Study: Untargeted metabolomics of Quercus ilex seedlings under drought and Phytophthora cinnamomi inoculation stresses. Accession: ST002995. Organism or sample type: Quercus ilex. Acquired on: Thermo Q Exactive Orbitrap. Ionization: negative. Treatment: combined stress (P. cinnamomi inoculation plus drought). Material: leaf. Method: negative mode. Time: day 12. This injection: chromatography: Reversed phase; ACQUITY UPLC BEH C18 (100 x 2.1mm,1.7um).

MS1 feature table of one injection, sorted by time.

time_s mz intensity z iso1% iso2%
295 409.1503 7.4e5 1 23 -
295 337.1139 4.7e5 - - -
295 387.1658 4.6e5 - - -
296 391.1609 2.2e6 - - -
296 659.1984 1.7e6 - - -
296 591.1904 1.1e6 1 22 -
296 675.2090 9.1e5 - - -
296 207.9311 8.7e5 - - -
296 423.0603 6.6e5 - - -
296 439.1608 6.0e5 - - -
296 373.0927 5.6e5 - - -
296 545.2085 2.0e6 1 25 -
296 595.0937 6.9e5 - - -
296 355.1032 6.5e5 - - -
296 535.2028 5.7e5 1 21 -
296 495.1145 4.4e5 - - -
297 587.1978 3.1e6 - - -
297 389.1452 2.7e6 - - -
297 639.1697 1.1e6 - - -
297 172.0979 1.0e6 - - -
297 609.1806 8.5e5 - - -
297 555.2079 7.9e5 1 24 -
297 427.1821 6.4e5 - - -
297 113.5569 5.6e5 - - -
297 267.0458 5.5e5 - - -
297 457.1331 4.9e5 - - -
297 379.1148 4.5e5 - - -
297 437.1085 4.4e5 - - -
298 443.1556 4.0e6 1 27 -
298 405.1300 1.4e6 1 26 -
298 259.1185 1.2e6 - - -
298 251.0301 1.1e6 - - -
298 229.0480 1.1e6 - - -
298 759.2292 9.7e5 1 46 -
298 360.1088 8.9e5 - - -
298 557.1483 7.2e5 - - -
298 363.1659 7.1e5 - - -
298 403.1609 7.1e5 - - -
298 287.1498 6.7e5 - - -
298 505.1928 6.0e5 - - -
